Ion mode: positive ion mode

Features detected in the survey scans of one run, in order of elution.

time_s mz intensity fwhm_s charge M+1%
1077 640.624 2.6e1 5 - -
1077 185.919 1.9e1 17 - -
1078 481.704 2.8e1 7 - -
1078 204.969 2.8e1 7 - -
1078 656.581 1.2e1 9 - -
1078 195.915 1.1e1 8 - -
1079 136.459 2.8e1 6 - -
1079 278.889 1.9e1 8 - -
1079 486.704 1.8e1 10 - -
1079 549.658 1.7e1 10 - -
1079 532.691 1.4e1 6 - -
1080 476.686 2.5e1 10 - -
1080 704.561 2.2e1 6 - -
1080 328.847 1.9e1 7 - -
1080 365.784 1.8e1 10 - -
1080 665.563 1.7e1 13 - -
1082 519.678 2.7e1 10 - -
1082 448.764 2.4e1 10 - -
1082 636.604 2.4e1 10 - -
1082 522.666 2.2e1 8 - -
1082 483.704 2.1e1 6 - -
1082 630.596 1.7e1 5 - -
1082 737.507 1.4e1 10 - -
1083 478.685 2.6e1 8 - -
1083 415.791 2.2e1 5 - -
1083 479.684 2.1e1 14 - -
1083 782.504 2.0e1 7 - -
1083 516.678 1.9e1 8 - -
1083 650.588 1.3e1 14 - -
1084 780.508 1.6e1 7 - -
1084 617.608 1.4e1 9 - -
1085 176.972 1.9e1 13 - -
1085 399.744 1.6e1 7 - -
1086 446.770 2.8e1 11 - -
1086 741.514 1.7e1 7 - -
1086 736.512 1.3e1 8 - -
1086 876.397 1.2e1 11 - -
1087 437.756 2.4e1 19 - -
1087 567.662 8.4e0 10 - -
1090 289.890 1.5e1 8 - -
1090 236.941 1.1e1 8 - -
1090 135.970 9.1e0 11 - -
1091 326.839 1.5e1 6 - -
1091 163.944 1.5e1 10 - -
1092 155.965 9.1e0 7 - -
1092 670.571 9.0e0 6 - -
1092 645.604 6.4e0 6 - -
1093 442.764 2.3e1 14 - -
1093 476.714 1.5e1 8 - -
1093 543.632 1.2e1 10 - -
1093 744.544 1.0e1 8 - -
1094 385.833 1.4e1 12 - -
1094 407.747 1.4e1 13 - -
1094 642.626 9.5e0 6 - -
1094 110.977 8.9e0 7 - -
1094 603.614 7.1e0 9 - -
1095 380.837 2.3e1 8 - -
1095 448.762 2.3e1 9 - -
1095 381.841 1.2e1 4 - -
1095 201.009 1.1e1 8 - -
1095 290.821 9.1e0 10 - -
1096 546.653 1.4e1 9 - -
1096 126.967 1.1e1 18 - -
1097 383.833 2.1e1 7 - -
1097 195.908 7.1e0 5 - -
1098 408.770 2.3e1 9 - -
1099 409.749 1.3e1 12 - -
1099 734.518 1.1e1 7 - -
1100 382.836 2.1e1 11 - -
1100 161.967 9.1e0 8 - -
1100 223.066 7.1e0 12 - -
1101 265.866 2.2e1 8 - -
1101 328.856 1.5e1 7 - -
1101 155.970 1.0e1 19 - -
1101 101.011 6.1e0 8 - -
1101 898.415 5.1e0 7 - -
1102 404.740 1.8e1 11 - -
1102 133.977 1.5e1 17 - -
1102 445.754 1.2e1 12 - -
1102 146.953 1.0e1 6 - -
1102 286.851 9.1e0 6 - -
1103 304.855 2.9e1 7 - -
1103 813.469 7.1e0 7 - -
1104 140.950 2.5e1 5 - -
1104 223.060 6.1e0 8 - -
1105 138.982 2.0e1 6 - -
1105 144.965 1.1e1 9 - -
1106 386.836 9.1e0 7 - -
1107 332.845 1.4e1 9 - -
1107 378.840 1.0e1 11 - -
1107 764.529 6.4e0 8 - -
1107 100.960 6.1e0 6 - -
1108 298.855 1.8e1 14 - -
1108 384.838 1.7e1 7 - -
1108 124.955 1.3e1 12 - -
1108 655.596 6.1e0 9 - -
1109 195.916 1.1e1 7 - -
1109 113.938 1.1e1 10 - -
1110 161.972 1.1e1 10 - -
1110 110.979 1.0e1 8 - -
1110 454.787 7.1e0 6 - -
1112 103.962 9.1e0 6 - -
1112 477.735 6.1e0 7 - -
1113 347.894 6.5e0 5 - -
1113 843.447 6.1e0 9 - -
1113 421.871 5.1e0 8 - -
1114 297.087 2.3e1 9 - -
1114 547.675 9.9e0 6 - -
1115 113.965 2.4e1 11 - -
1115 259.856 1.6e1 8 - -
1115 546.634 1.1e1 6 - -
1116 256.857 1.2e1 6 - -
1117 159.962 1.4e1 10 - -
1117 446.780 8.1e0 12 - -
1117 294.862 7.1e0 10 - -
1117 894.440 3.0e0 9 - -
1118 161.970 1.3e1 8 - -
1118 100.964 1.2e1 9 - -
1118 103.966 8.1e0 10 - -
1119 297.869 9.1e0 8 - -
1119 303.845 7.1e0 6 - -
1120 182.966 2.5e1 7 - -
1120 124.959 1.2e1 5 - -
1120 183.963 1.0e1 16 - -
1120 432.738 9.1e0 9 - -
1121 381.835 8.1e0 16 - -
1121 158.007 6.1e0 6 - -
1121 299.075 5.1e0 8 - -
1123 137.966 1.9e1 17 - -
1123 697.556 4.1e0 10 - -
1124 113.961 1.9e1 13 - -
1124 156.973 1.0e1 11 - -
1124 409.749 1.0e1 9 - -
1124 178.992 6.1e0 8 - -
1124 179.066 5.1e0 11 - -
1125 186.988 3.0e1 8 - -
1125 103.962 1.1e1 12 - -
1125 221.089 8.1e0 8 - -
1126 291.823 1.5e1 12 - -
1126 139.963 1.3e1 9 - -
1127 100.960 1.2e1 8 - -
1127 402.737 7.1e0 8 - -
1127 124.953 6.1e0 7 - -
1128 125.966 1.9e1 32 - -
1128 144.964 1.8e1 17 - -
1128 185.986 1.1e1 21 - -
1128 135.945 9.9e0 6 - -
1130 126.968 1.3e1 6 - -
1130 401.744 8.1e0 14 - -
1130 156.967 7.1e0 5 - -
1130 278.904 5.7e0 8 - -
1132 130.969 2.0e1 10 - -
1132 163.947 1.5e1 9 - -
1132 223.066 1.0e1 8 - -
1132 485.694 4.1e0 6 - -
1133 448.766 1.0e1 11 - -
1134 438.769 7.5e0 9 - -
1134 291.893 7.0e0 7 - -
1134 143.890 3.9e0 7 - -
1135 308.901 5.1e0 13 - -
1135 414.812 3.0e0 9 - -
1138 281.054 2.1e1 11 - -
1138 100.966 1.5e1 13 - -
1138 159.967 1.0e1 15 - -
1138 432.737 9.1e0 10 - -
1138 252.855 5.9e0 7 - -
1139 116.950 9.6e0 14 - -
1139 429.732 7.1e0 9 - -
1139 248.864 7.0e0 9 - -
1139 236.932 5.1e0 13 - -
1140 178.995 6.1e0 7 - -
1140 163.105 4.1e0 6 - -
1141 223.068 1.7e1 10 - -
1141 140.953 1.4e1 10 - -
1141 149.946 1.0e1 5 - -
1141 118.950 8.1e0 12 - -
1142 403.733 1.1e1 11 - -
1142 306.889 1.0e1 5 - -
1143 147.949 2.2e1 11 - -
1143 223.991 8.1e0 12 - -
1143 152.971 7.1e0 8 - -
1143 155.969 7.1e0 14 - -
1144 137.964 2.3e1 24 - -
1144 144.961 1.3e1 7 - -
1144 108.961 1.0e1 7 - -
1144 153.962 7.1e0 9 - -
1145 259.856 1.0e1 7 - -
1145 441.751 7.8e0 13 - -
1145 339.798 5.1e0 7 - -
1146 410.778 1.0e1 10 - -
1147 101.937 8.3e0 7 - -
1147 452.742 6.1e0 7 - -
1147 261.838 5.6e0 10 - -
1148 223.062 1.1e1 10 - -
1148 732.580 5.1e0 8 - -
1149 144.965 2.0e1 8 - -
1149 140.955 1.5e1 8 - -
1149 244.885 1.2e1 12 - -
1150 291.896 6.1e0 7 - -
1150 442.778 3.0e0 10 - -
1151 283.047 4.1e0 10 - -
1152 161.972 1.2e1 7 - -
1152 102.967 1.1e1 9 - -
1152 125.963 9.1e0 7 - -
1153 163.941 1.6e1 24 - -
1153 291.831 1.4e1 11 - -
1153 307.837 3.1e0 9 - -
1154 287.836 1.3e1 9 - -
1154 463.709 3.0e0 8 - -
1155 113.944 1.2e1 10 - -
1157 140.952 2.0e1 13 - -
1158 409.762 1.0e1 7 - -
1159 116.951 1.2e1 8 - -
1159 339.811 9.1e0 13 - -
1160 115.967 2.1e1 12 - -
1160 105.962 8.1e0 4 - -
1160 109.962 5.1e0 12 - -
1161 302.848 8.3e0 7 - -
1161 511.725 5.1e0 10 - -
1161 269.858 3.0e0 6 - -
1162 300.867 8.1e0 8 - -
1162 286.848 6.1e0 7 - -
1163 260.890 5.1e0 9 - -
1163 517.704 4.1e0 7 - -
1165 130.964 1.1e1 5 - -
